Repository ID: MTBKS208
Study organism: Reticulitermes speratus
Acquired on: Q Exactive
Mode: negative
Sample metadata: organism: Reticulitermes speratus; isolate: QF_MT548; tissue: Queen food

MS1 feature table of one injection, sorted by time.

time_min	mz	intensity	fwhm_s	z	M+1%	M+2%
23.91	350.860	3.2e4	7	-	-	-
23.91	432.823	2.8e4	7	1	25	-
23.91	505.804	2.5e4	7	-	-	-
24.07	659.398	3.5e4	10	1	37	32
24.10	510.802	9.6e4	8	-	-	-
24.10	505.806	9.1e4	8	-	-	-
24.10	309.858	8.6e4	8	-	-	-
24.10	506.782	7.0e4	8	-	-	-
24.10	232.933	6.9e4	8	1	18	-
24.10	351.870	6.2e4	10	-	-	-
24.10	306.861	6.2e4	8	-	-	-
24.10	356.833	4.6e4	10	-	-	-
24.10	239.950	4.5e4	8	-	-	-
24.10	381.861	4.3e4	8	-	-	-
24.10	514.799	3.8e4	14	-	-	-
24.10	337.864	3.8e4	8	-	-	-
24.10	475.814	3.7e4	8	-	-	-
24.10	582.752	3.5e4	14	-	-	-
24.10	591.765	3.5e4	11	-	-	-
24.10	311.854	3.3e4	10	-	-	-
24.10	412.855	3.3e4	12	-	-	-
24.10	361.892	3.0e4	11	-	-	-
24.10	229.938	2.9e4	10	-	-	-
24.10	360.883	2.7e4	11	-	-	-
24.10	392.873	2.6e4	18	-	-	-
24.10	450.870	2.6e4	11	-	-	-
24.10	251.984	2.5e4	8	-	-	-
24.10	440.795	2.5e4	8	-	-	-
24.10	566.777	2.3e4	8	-	-	-
24.10	334.866	2.2e4	8	-	-	-
24.10	424.820	2.1e4	8	-	-	-
24.10	342.857	2.0e4	8	-	-	-
24.10	241.947	2.0e4	11	-	-	-
24.10	227.895	1.8e4	11	-	-	-
24.10	543.769	1.6e4	16	-	-	-
24.10	344.867	1.5e4	10	-	-	-
24.10	446.839	1.3e4	5	-	-	-
24.10	571.774	1.3e4	11	-	-	-
24.10	363.958	1.3e4	11	-	-	-
24.10	371.007	1.3e4	13	-	-	-
24.16	528.278	7.5e4	11	1	48	-
24.16	535.305	6.0e4	11	-	-	-
24.16	637.437	4.6e4	14	1	40	-
24.16	551.280	3.8e4	11	-	-	-
24.16	483.281	3.6e4	11	-	-	-
24.16	513.314	2.9e4	11	-	-	-
24.16	597.275	2.7e4	11	-	-	-
24.16	519.331	2.6e4	11	-	-	-
24.16	499.325	2.2e4	11	-	-	-
24.16	613.248	2.1e4	11	-	-	-
24.16	531.287	2.1e4	11	-	-	-
24.16	596.266	1.8e4	9	-	-	-
24.16	419.332	1.6e4	11	-	-	-
24.16	619.267	1.5e4	9	-	-	-
24.16	741.318	1.2e4	9	-	-	-
24.16	615.250	1.0e4	9	-	-	-
24.16	603.294	9.0e3	11	-	-	-
24.19	612.240	1.3e4	11	-	-	-
24.22	505.336	1.7e4	18	-	-	-
24.31	542.825	1.4e4	7	-	-	-
24.31	254.907	1.3e4	7	-	-	-
24.31	317.893	1.1e4	12	-	-	-
24.31	328.986	1.0e4	21	-	-	-
24.31	425.992	9.3e3	18	-	-	-
24.42	671.398	6.4e4	9	1	42	31
24.51	388.878	9.7e4	8	-	-	-
24.51	221.948	9.6e4	8	-	-	-
24.51	342.857	9.4e4	8	-	-	-
24.51	349.870	8.9e4	8	-	-	-
24.51	290.856	8.9e4	13	-	-	-
24.51	484.839	8.1e4	17	-	-	-
24.51	311.854	8.0e4	8	-	-	-
24.51	475.813	7.6e4	8	-	-	-
24.51	335.864	7.6e4	8	-	-	-
24.51	323.999	6.8e4	8	-	-	-
24.51	464.804	6.5e4	8	-	-	-
24.51	591.765	6.4e4	13	-	-	-
24.51	506.782	6.2e4	8	-	-	-
24.51	225.898	6.2e4	8	-	-	-
24.51	360.884	5.8e4	9	-	-	-
24.51	334.867	5.4e4	8	-	-	-
24.51	239.950	5.3e4	8	-	-	-
24.51	252.918	5.2e4	8	-	-	-
24.51	229.938	5.0e4	8	-	-	-
24.51	428.829	4.8e4	13	-	-	-
24.51	356.833	4.7e4	10	-	-	-
24.51	344.867	4.6e4	13	-	-	-
24.51	504.806	4.1e4	8	-	-	-
24.51	412.856	4.0e4	9	-	-	-
24.51	596.761	3.8e4	13	-	-	-
24.51	264.032	3.6e4	8	-	-	-
24.51	266.970	3.4e4	8	-	-	-
24.51	526.847	3.4e4	12	-	-	-
24.51	257.915	3.2e4	8	-	-	-
24.51	361.892	3.2e4	8	-	-	-
24.51	543.769	3.1e4	8	-	-	-
24.51	434.822	3.1e4	11	-	-	-
24.51	299.962	3.0e4	10	-	-	-
24.51	327.957	2.9e4	8	-	-	-
24.51	305.863	2.9e4	13	-	-	-
24.51	474.837	2.9e4	20	-	-	-
24.51	276.891	2.8e4	149	-	-	-
24.51	523.853	2.7e4	8	-	-	-
24.51	384.058	2.7e4	8	-	-	-
24.51	281.952	2.7e4	8	-	-	-
24.51	486.812	2.7e4	11	-	-	-
24.51	482.815	2.7e4	11	-	-	-
24.51	605.781	2.5e4	14	-	-	-
24.51	465.824	2.4e4	9	-	-	-
24.51	434.897	2.3e4	8	1	14	-
24.51	572.772	2.3e4	11	-	-	-
24.51	458.862	2.1e4	8	-	-	-
24.51	450.870	1.9e4	6	-	-	-
24.51	321.874	1.8e4	8	-	-	-
24.51	317.882	1.8e4	9	-	-	-
24.61	558.799	1.3e4	89	-	-	-
24.64	639.763	8.1e3	10	-	-	-
24.67	646.780	9.1e3	29	-	-	-
24.70	330.901	8.3e3	109	-	-	-
24.75	512.797	8.9e4	4	-	-	-
24.75	366.908	4.6e4	6	-	-	-
24.75	350.860	3.2e4	6	-	-	-
24.75	328.906	2.7e4	95	-	-	-
24.75	363.878	2.6e4	8	-	-	-
24.75	432.823	2.3e4	8	-	-	-
24.75	335.893	1.9e4	31	-	-	-
24.75	521.816	1.9e4	10	-	-	-
24.75	362.849	1.8e4	6	-	-	-
24.75	591.764	1.6e4	6	-	-	-
24.75	491.791	1.5e4	10	-	-	-
24.75	342.119	1.4e4	6	-	-	-
24.75	484.837	1.3e4	17	-	-	-
24.75	480.855	1.3e4	36	-	-	-
24.75	446.839	1.2e4	8	-	-	-
24.75	291.884	9.9e3	17	-	-	-
24.75	359.856	8.7e3	23	-	-	-
24.75	453.835	8.7e3	34	-	-	-
24.75	343.882	8.7e3	103	-	-	-
24.75	353.308	8.6e3	11	-	-	-
24.75	240.912	8.2e3	23	-	-	-
24.78	390.873	9.0e4	4	-	-	-
24.78	348.861	7.3e4	4	-	-	-
24.78	503.785	3.8e4	4	-	-	-
24.78	568.776	2.4e4	10	-	-	-
24.78	505.805	2.2e4	10	-	-	-
24.78	360.883	1.0e4	13	-	-	-
24.78	389.875	8.8e3	33	-	-	-
24.78	575.791	8.4e3	15	-	-	-
24.80	640.761	9.4e3	39	-	-	-
24.86	411.351	2.5e4	11	1	26	-
24.89	507.801	7.4e4	8	-	-	-
24.89	348.861	5.9e4	8	-	-	-
24.89	512.799	5.8e4	8	-	-	-
24.89	671.398	5.6e4	9	1	42	33
24.89	366.908	5.3e4	8	-	-	-
24.89	503.786	4.7e4	11	-	-	-
24.89	350.860	3.7e4	9	-	-	-
24.89	459.330	3.4e4	37	1	33	-
24.89	506.784	1.7e4	8	-	-	-
24.89	450.869	8.8e3	27	-	-	-
24.98	357.856	8.4e3	197	-	-	-
25.06	348.861	6.4e4	6	-	-	-
25.06	335.864	4.2e4	11	-	-	-
25.06	337.864	3.5e4	7	-	-	-
25.06	340.856	2.3e4	11	-	-	-
25.06	342.856	1.9e4	13	-	-	-
25.06	434.896	1.4e4	14	-	-	-
25.06	549.784	1.2e4	81	-	-	-
25.06	543.768	1.2e4	15	-	-	-
25.06	566.777	1.2e4	13	-	-	-
25.06	501.818	9.5e3	12	-	-	-
25.06	313.167	8.8e3	13	-	-	-
25.06	506.804	8.2e3	13	-	-	-
25.08	507.801	9.0e4	5	-	-	-
25.08	390.873	8.1e4	5	-	-	-
25.08	403.851	6.7e4	1518	-	-	-
25.08	504.782	6.3e4	7	-	-	-
25.08	366.908	6.2e4	5	-	-	-
25.08	436.818	6.1e4	7	-	-	-
25.08	503.785	6.0e4	5	-	-	-
25.08	350.860	5.7e4	5	-	-	-
25.08	236.931	4.3e4	9	-	-	-
25.08	346.997	4.1e4	3415	-	-	-
25.08	257.920	4.0e4	7	-	-	-
25.08	465.823	2.7e4	9	-	-	-
25.08	514.800	2.5e4	16	-	-	-
25.08	376.893	2.4e4	9	-	-	-
25.08	278.904	2.3e4	11	-	-	-
25.08	377.941	2.3e4	14	-	-	-
25.08	432.823	2.2e4	9	-	-	-
25.08	401.854	1.9e4	7	-	-	-
25.08	280.847	1.9e4	10	-	-	-
25.08	340.863	1.8e4	8	-	-	-
25.08	310.995	1.7e4	9	-	-	-
25.08	227.895	1.5e4	7	-	-	-
25.11	336.860	8.2e4	11	-	-	-
25.11	304.910	2.7e4	11	-	-	-
25.11	420.823	8.7e3	18	-	-	-
25.11	332.851	8.5e3	41	-	-	-
25.11	346.892	8.4e3	19	-	-	-
